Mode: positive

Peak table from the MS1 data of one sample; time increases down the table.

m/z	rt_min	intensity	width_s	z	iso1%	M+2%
201.969	15.14	8.1e0	4	-	-	-
636.628	15.15	3.1e1	6	-	-	-
508.491	15.15	2.5e1	5	-	-	-
241.889	15.15	2.3e1	5	-	-	-
593.584	15.15	1.6e1	5	-	-	-
125.972	15.15	1.6e1	12	-	-	-
684.135	15.15	1.0e1	3	-	-	-
563.538	15.15	1.8e1	7	-	-	-
583.605	15.15	1.7e1	3	-	-	-
492.447	15.15	1.5e1	7	-	-	-
659.647	15.15	1.5e1	5	-	-	-
136.025	15.15	1.1e1	5	-	-	-
542.528	15.15	1.0e1	4	-	-	-
117.962	15.16	3.3e1	17	-	-	-
256.911	15.16	2.3e1	5	-	-	-
609.614	15.16	1.9e1	3	-	-	-
545.470	15.16	1.1e1	4	-	-	-
576.536	15.17	2.7e1	4	-	-	-
560.508	15.17	2.7e1	6	-	-	-
540.527	15.17	2.7e1	4	-	-	-
588.554	15.17	2.4e1	4	-	-	-
100.956	15.17	1.9e1	6	-	-	-
447.259	15.17	1.7e1	5	-	-	-
436.391	15.17	1.6e1	3	-	-	-
111.278	15.17	1.4e1	13	-	-	-
285.911	15.17	1.4e1	4	-	-	-
105.952	15.17	9.2e0	8	-	-	-
284.912	15.18	5.1e1	10	-	-	-
610.613	15.18	2.6e1	5	-	-	-
602.544	15.18	2.2e1	7	-	-	-
650.637	15.18	2.2e1	6	-	-	-
565.543	15.18	1.9e1	4	-	-	-
635.623	15.18	1.8e1	7	-	-	-
338.335	15.18	1.8e1	4	-	-	-
550.531	15.19	3.1e1	15	-	-	-
637.630	15.19	2.1e1	4	-	-	-
541.543	15.19	1.6e1	4	-	-	-
102.127	15.19	1.0e1	6	-	-	-
522.497	15.20	3.6e1	9	-	-	-
520.484	15.20	3.1e1	10	-	-	-
496.480	15.20	3.0e1	5	-	-	-
223.986	15.20	3.8e1	7	-	-	-
101.009	15.20	3.8e1	43	-	-	-
546.483	15.20	3.0e1	6	-	-	-
581.551	15.20	1.7e1	4	-	-	-
302.975	15.20	1.5e1	9	-	-	-
443.325	15.20	1.2e1	3	-	-	-
570.574	15.20	9.9e0	5	-	-	-
313.899	15.21	1.6e1	4	-	-	-
440.358	15.21	7.1e0	4	-	-	-
165.989	15.22	4.3e1	13	-	-	-
554.558	15.22	3.1e1	8	-	-	-
608.605	15.22	3.1e1	2	-	-	-
595.594	15.22	2.6e1	5	-	-	-
660.622	15.22	2.3e1	4	-	-	-
664.658	15.22	1.8e1	3	-	-	-
422.371	15.22	1.1e1	5	-	-	-
144.983	15.23	5.7e1	13	-	-	-
101.508	15.23	4.5e1	30	-	-	-
548.510	15.23	3.8e1	3	-	-	-
138.981	15.23	3.4e1	12	-	-	-
632.588	15.23	2.2e1	4	-	-	-
677.657	15.23	1.2e1	3	-	-	-
611.614	15.23	1.2e1	6	-	-	-
523.232	15.23	1.0e1	4	-	-	-
760.608	15.23	9.1e0	4	-	-	-
580.576	15.24	3.7e1	10	-	-	-
114.016	15.24	3.3e1	30	-	-	-
525.517	15.24	2.0e1	6	-	-	-
103.960	15.24	1.5e1	5	-	-	-
438.368	15.24	9.1e0	4	-	-	-
650.649	15.25	2.5e1	5	-	-	-
645.597	15.25	1.6e1	6	-	-	-
603.538	15.25	1.5e1	4	-	-	-
102.505	15.25	1.2e1	4	-	-	-
110.947	15.25	9.1e0	5	-	-	-
541.203	15.26	5.1e1	5	-	-	-
182.190	15.26	2.5e1	19	-	-	-
527.535	15.26	8.1e0	3	-	-	-
573.505	15.26	7.1e0	4	-	-	-
100.958	15.26	2.5e1	5	-	-	-
413.273	15.26	1.9e1	4	-	-	-
302.899	15.26	1.7e1	6	-	-	-
215.889	15.26	1.1e1	3	-	-	-
124.966	15.27	1.5e1	14	-	-	-
716.186	15.27	1.2e1	2	-	-	-
201.976	15.27	1.1e1	6	-	-	-
531.449	15.27	1.1e1	7	-	-	-
685.649	15.27	9.7e0	3	-	-	-
606.580	15.28	3.6e1	6	-	-	-
582.591	15.28	3.3e1	3	-	-	-
648.639	15.28	2.4e1	6	1	67	-
660.641	15.28	2.3e1	5	-	-	-
494.473	15.29	3.0e1	14	-	-	-
591.569	15.29	1.7e1	5	-	-	-
357.257	15.29	1.7e1	6	-	-	-
547.487	15.29	1.6e1	5	-	-	-
593.580	15.29	1.4e1	7	-	-	-
928.231	15.29	1.4e1	5	-	-	-
605.393	15.29	1.2e1	3	-	-	-
450.387	15.29	1.2e1	4	-	-	-
604.559	15.30	3.0e1	5	-	-	-
590.557	15.30	3.0e1	5	-	-	-
581.566	15.30	2.1e1	5	-	-	-
680.698	15.30	1.9e1	4	-	-	-
101.967	15.30	1.5e1	18	-	-	-
136.019	15.30	1.1e1	6	-	-	-
544.192	15.30	1.0e1	4	-	-	-
486.484	15.30	9.1e0	6	-	-	-
895.406	15.30	7.1e0	4	-	-	-
578.559	15.31	3.6e1	6	-	-	-
560.512	15.31	2.6e1	4	-	-	-
142.991	15.31	4.2e1	24	-	-	-
566.558	15.31	4.1e1	8	-	-	-
568.560	15.31	3.1e1	6	-	-	-
523.496	15.31	2.1e1	4	-	-	-
600.542	15.31	2.0e1	4	-	-	-
100.961	15.31	2.0e1	3	-	-	-
483.462	15.31	1.3e1	5	-	-	-
145.955	15.32	5.7e1	5	-	-	-
620.593	15.32	4.3e1	5	-	-	-
552.551	15.32	4.2e1	6	-	-	-
591.544	15.32	2.2e1	3	-	-	-
244.887	15.32	2.2e1	8	-	-	-
605.567	15.32	2.1e1	4	-	-	-
604.581	15.33	4.4e1	5	-	-	-
165.992	15.33	4.3e1	13	-	-	-
498.504	15.33	2.8e1	4	-	-	-
338.339	15.33	2.5e1	3	-	-	-
518.465	15.33	2.4e1	3	-	-	-
511.500	15.33	2.0e1	3	-	-	-
571.456	15.33	1.5e1	5	-	-	-
856.534	15.33	6.1e0	5	-	-	-
223.991	15.34	4.7e1	11	-	-	-
622.618	15.34	3.7e1	10	-	-	-
401.285	15.34	1.8e1	5	-	-	-
102.128	15.34	1.4e1	5	-	-	-
607.583	15.35	2.1e1	6	-	-	-
704.667	15.35	2.0e1	4	-	-	-
156.994	15.35	2.0e1	6	-	-	-
103.956	15.35	1.8e1	3	-	-	-
594.271	15.36	3.8e1	3	-	-	-
520.476	15.36	3.0e1	4	1	43	-
110.966	15.36	1.2e1	4	-	-	-
621.591	15.37	2.1e1	13	-	-	-
494.812	15.37	2.0e1	7	-	-	-
715.176	15.37	1.6e1	4	-	-	-
113.517	15.37	1.3e1	9	-	-	-
158.967	15.37	1.2e1	4	-	-	-
517.354	15.37	7.1e0	5	-	-	-
441.317	15.37	2.8e1	5	-	-	-
424.360	15.37	2.1e1	7	-	-	-
558.492	15.37	1.9e1	5	-	-	-
185.989	15.37	1.6e1	7	-	-	-
601.539	15.37	1.4e1	5	-	-	-
641.547	15.37	1.3e1	5	-	-	-
562.526	15.38	4.7e1	6	-	-	-
564.539	15.38	4.6e1	8	-	-	-
648.630	15.38	3.4e1	8	-	-	-
593.576	15.38	2.8e1	9	-	-	-
567.563	15.38	2.5e1	6	-	-	-
630.591	15.38	2.4e1	5	1	60	-
551.520	15.38	2.2e1	4	-	-	-
100.957	15.38	2.0e1	4	-	-	-
101.965	15.38	1.9e1	7	-	-	-
531.466	15.38	1.1e1	6	-	-	-
620.607	15.39	3.9e1	7	-	-	-
664.666	15.39	2.6e1	7	-	-	-
549.506	15.39	2.3e1	8	-	-	-
603.553	15.39	2.2e1	8	-	-	-
557.583	15.39	9.9e0	5	-	-	-
524.509	15.40	4.4e1	11	-	-	-
574.531	15.40	3.5e1	4	-	-	-
618.588	15.40	3.3e1	12	-	-	-
646.624	15.40	3.0e1	6	-	-	-
338.333	15.40	2.9e1	3	-	-	-
527.524	15.40	1.7e1	4	-	-	-
508.483	15.41	3.3e1	10	-	-	-
525.522	15.41	2.9e1	5	-	-	-
626.642	15.41	2.5e1	5	-	-	-
427.308	15.41	1.8e1	5	-	-	-
928.231	15.41	1.4e1	5	-	-	-
600.535	15.42	2.2e1	4	-	-	-
523.507	15.42	1.6e1	6	-	-	-
526.528	15.42	4.3e1	6	-	-	-
522.495	15.42	3.6e1	8	-	-	-
666.659	15.42	1.9e1	4	-	-	-
640.569	15.42	1.8e1	5	-	-	-
472.486	15.42	1.2e1	3	-	-	-
550.524	15.43	5.0e1	12	-	-	-
510.489	15.43	4.1e1	5	-	-	-
512.511	15.43	3.7e1	16	-	-	-
146.981	15.43	2.6e1	7	-	-	-
547.509	15.43	1.4e1	4	-	-	-
103.958	15.43	1.4e1	2	-	-	-
587.539	15.43	1.3e1	5	-	-	-
504.446	15.43	1.0e1	5	-	-	-
564.551	15.44	4.9e1	3	-	-	-
582.595	15.44	3.1e1	6	-	-	-
565.546	15.44	2.5e1	2	-	-	-
651.657	15.44	1.9e1	12	-	-	-
583.577	15.44	1.9e1	4	-	-	-
557.468	15.44	1.0e1	4	-	-	-
538.528	15.45	5.4e1	12	-	-	-
548.513	15.45	4.8e1	12	-	-	-
338.343	15.45	4.0e1	3	-	-	-
596.588	15.45	3.8e1	4	-	-	-
638.646	15.45	3.4e1	4	1	35	-
644.603	15.45	3.0e1	8	-	-	-
581.586	15.45	2.9e1	5	-	-	-
498.498	15.45	2.6e1	3	-	-	-
690.680	15.45	2.2e1	6	-	-	-
518.473	15.45	1.8e1	5	-	-	-
728.698	15.45	1.4e1	4	-	-	-
438.394	15.45	8.8e0	5	-	-	-
552.544	15.46	5.6e1	5	-	-	-
591.562	15.46	2.5e1	9	-	-	-
609.595	15.46	2.5e1	4	-	-	-
537.522	15.46	2.3e1	11	-	-	-
645.584	15.46	2.3e1	6	-	-	-
663.642	15.46	1.8e1	3	-	-	-
105.957	15.46	1.2e1	4	-	-	-
524.516	15.47	4.8e1	9	-	-	-
592.576	15.47	4.6e1	6	-	-	-
522.502	15.47	3.6e1	9	-	-	-
665.643	15.47	2.2e1	3	-	-	-
614.573	15.47	2.2e1	3	-	-	-
670.627	15.47	1.4e1	4	-	-	-
622.617	15.48	4.1e1	8	-	-	-
245.882	15.48	3.3e1	3	-	-	-
646.617	15.48	3.2e1	6	-	-	-
494.815	15.48	2.4e1	6	-	-	-
542.556	15.48	2.0e1	5	-	-	-
480.455	15.48	1.9e1	3	-	-	-
117.958	15.48	1.9e1	6	-	-	-
288.900	15.48	1.0e1	7	-	-	-
624.630	15.48	3.5e1	5	-	-	-
101.962	15.48	1.5e1	3	-	-	-
470.470	15.48	1.3e1	8	-	-	-
727.671	15.48	9.1e0	5	-	-	-
510.501	15.49	4.2e1	5	-	-	-
623.626	15.49	2.7e1	5	-	-	-
286.906	15.49	1.8e1	3	-	-	-
688.682	15.49	1.5e1	3	-	-	-
602.550	15.50	4.4e1	3	-	-	-
594.589	15.50	4.4e1	17	-	-	-
338.337	15.50	3.2e1	5	-	-	-
549.504	15.50	2.2e1	5	-	-	-
569.581	15.50	2.0e1	3	-	-	-
629.566	15.50	2.0e1	11	-	-	-
527.542	15.50	1.8e1	5	-	-	-
124.962	15.50	9.1e0	9	-	-	-
662.656	15.51	3.9e1	13	-	-	-
547.488	15.51	2.3e1	5	-	-	-
702.699	15.51	1.9e1	4	-	-	-
140.958	15.51	1.5e1	8	-	-	-
610.611	15.52	5.1e1	7	-	-	-
607.580	15.52	3.1e1	5	-	-	-
553.552	15.52	3.0e1	5	-	-	-
100.957	15.52	1.9e1	3	-	-	-
401.287	15.52	1.4e1	4	-	-	-
136.021	15.52	1.3e1	7	-	-	-
445.308	15.52	1.2e1	4	-	-	-
546.494	15.53	2.9e1	15	-	-	-
605.581	15.53	2.0e1	4	-	-	-
493.443	15.53	1.2e1	5	-	-	-
509.489	15.53	9.1e0	5	-	-	-
566.554	15.53	5.5e1	10	-	-	-
498.497	15.53	3.0e1	2	-	-	-
607.608	15.53	2.5e1	5	-	-	-
692.680	15.53	2.5e1	4	-	-	-
563.527	15.53	2.5e1	3	-	-	-
575.533	15.53	1.5e1	4	-	-	-
484.368	15.53	1.2e1	5	-	-	-
564.539	15.54	5.7e1	6	-	-	-
634.620	15.54	5.1e1	9	-	-	-
644.610	15.54	2.9e1	9	-	-	-
443.330	15.54	2.1e1	8	-	-	-
617.564	15.54	2.0e1	4	-	-	-
357.260	15.54	1.7e1	7	-	-	-
110.015	15.54	1.7e1	4	-	-	-
698.651	15.54	1.6e1	11	-	-	-
636.635	15.55	4.1e1	12	-	-	-
660.630	15.55	2.8e1	10	-	-	-
628.558	15.55	2.7e1	5	-	-	-
165.989	15.55	2.5e1	5	-	-	-
603.563	15.55	2.4e1	7	-	-	-
506.470	15.55	2.3e1	6	-	-	-
137.964	15.55	1.2e1	9	-	-	-
147.952	15.55	9.7e0	4	-	-	-
245.880	15.56	3.7e1	8	-	-	-
532.483	15.56	2.7e1	6	-	-	-
525.508	15.56	2.7e1	3	-	-	-
494.458	15.56	2.3e1	6	-	-	-
637.656	15.56	1.4e1	3	-	-	-
928.217	15.56	1.3e1	7	-	-	-
534.489	15.57	4.3e1	5	-	-	-
574.525	15.57	4.2e1	17	-	-	-
622.628	15.57	3.6e1	4	-	-	-
635.615	15.57	2.4e1	7	-	-	-
561.518	15.57	2.2e1	9	-	-	-
138.976	15.57	2.1e1	8	-	-	-
584.602	15.57	2.1e1	8	-	-	-
102.127	15.57	1.5e1	9	-	-	-
649.627	15.58	2.8e1	6	-	-	-
674.662	15.58	2.7e1	5	-	-	-
638.666	15.58	2.2e1	2	-	-	-
639.653	15.58	2.0e1	5	-	-	-
541.554	15.58	1.5e1	3	-	-	-
569.563	15.58	1.5e1	6	-	-	-
438.392	15.58	1.0e1	4	-	-	-
602.563	15.58	3.7e1	8	-	-	-
656.601	15.58	2.3e1	8	-	-	-
112.084	15.58	2.2e1	3	-	-	-
621.405	15.58	8.1e0	5	-	-	-
666.677	15.59	2.5e1	8	-	-	-
690.670	15.59	2.3e1	5	-	-	-
572.496	15.59	2.0e1	3	-	-	-
715.173	15.59	1.6e1	5	-	-	-
380.327	15.59	1.4e1	6	-	-	-
102.086	15.59	1.3e1	6	-	-	-
608.605	15.60	5.7e1	5	1	49	-
580.577	15.60	5.4e1	12	-	-	-
590.548	15.60	4.4e1	4	-	-	-
632.601	15.60	4.0e1	28	-	-	-
186.981	15.60	3.9e1	14	-	-	-
588.546	15.61	3.9e1	10	-	-	-
526.533	15.61	3.6e1	11	-	-	-
182.191	15.61	2.5e1	6	-	-	-
613.538	15.61	1.3e1	4	-	-	-
468.463	15.61	1.1e1	4	-	-	-
618.584	15.62	5.2e1	5	-	-	-
596.611	15.62	4.0e1	4	-	-	-
650.641	15.62	3.8e1	7	-	-	-
577.540	15.62	3.2e1	20	-	-	-
660.637	15.62	3.2e1	4	-	-	-
480.447	15.63	1.9e1	3	-	-	-
927.231	15.63	1.9e1	16	-	-	-
100.957	15.63	1.3e1	3	-	-	-
182.959	15.64	4.0e1	3	-	-	-
574.534	15.64	3.3e1	4	-	-	-
512.511	15.64	3.0e1	11	-	-	-
672.630	15.64	2.3e1	8	-	-	-
612.646	15.64	1.9e1	4	-	-	-
590.563	15.64	5.3e1	4	-	-	-
492.451	15.64	1.4e1	5	-	-	-
468.368	15.64	1.2e1	6	-	-	-
585.613	15.64	8.7e0	5	-	-	-
620.604	15.65	5.5e1	15	-	-	-
579.551	15.65	4.1e1	10	-	-	-
623.607	15.65	3.1e1	4	-	-	-
115.967	15.65	3.0e1	6	-	-	-
617.418	15.65	1.9e1	4	-	-	-
114.015	15.65	1.8e1	15	-	-	-
102.130	15.65	1.2e1	5	-	-	-
636.625	15.66	4.4e1	4	-	-	-
662.643	15.66	4.1e1	13	-	-	-
597.618	15.66	3.0e1	5	-	-	-
518.443	15.66	2.0e1	5	-	-	-
506.454	15.66	1.8e1	4	-	-	-
186.984	15.67	3.7e1	4	-	-	-
498.493	15.67	3.2e1	5	-	-	-
567.565	15.67	3.1e1	11	-	-	-
637.638	15.67	2.7e1	5	-	-	-
142.992	15.67	2.6e1	5	-	-	-
670.615	15.67	2.5e1	7	-	-	-
551.522	15.67	2.1e1	5	-	-	-
140.961	15.67	1.7e1	5	-	-	-
622.615	15.68	4.4e1	3	-	-	-
616.574	15.68	3.8e1	10	-	-	-
647.612	15.68	3.1e1	8	-	-	-
496.481	15.68	2.9e1	4	-	-	-
115.964	15.68	2.6e1	14	-	-	-
671.610	15.68	1.7e1	4	-	-	-
928.241	15.68	1.6e1	4	-	-	-
558.488	15.68	1.4e1	3	-	-	-
481.447	15.68	1.3e1	4	-	-	-
637.402	15.68	1.3e1	4	-	-	-
136.029	15.68	1.0e1	4	-	-	-
604.576	15.69	5.5e1	12	1	54	-
524.507	15.69	5.0e1	5	-	-	-
634.620	15.69	5.0e1	4	-	-	-
526.519	15.69	3.8e1	5	-	-	-
593.564	15.69	3.7e1	11	-	-	-
645.597	15.69	2.7e1	4	-	-	-
642.585	15.69	2.7e1	3	-	-	-
563.525	15.69	2.5e1	6	-	-	-
147.938	15.69	1.6e1	4	-	-	-
456.446	15.69	1.2e1	4	-	-	-
223.992	15.69	3.5e1	6	-	-	-
146.983	15.69	3.3e1	16	-	-	-
546.490	15.69	3.1e1	4	-	-	-
619.595	15.69	2.9e1	6	-	-	-
691.672	15.69	1.6e1	5	-	-	-
550.523	15.70	5.7e1	6	-	-	-
536.515	15.70	5.1e1	10	-	-	-
522.509	15.70	5.0e1	6	-	-	-
617.577	15.70	3.0e1	12	-	-	-
663.639	15.70	1.9e1	4	-	-	-
528.540	15.70	1.6e1	3	-	-	-
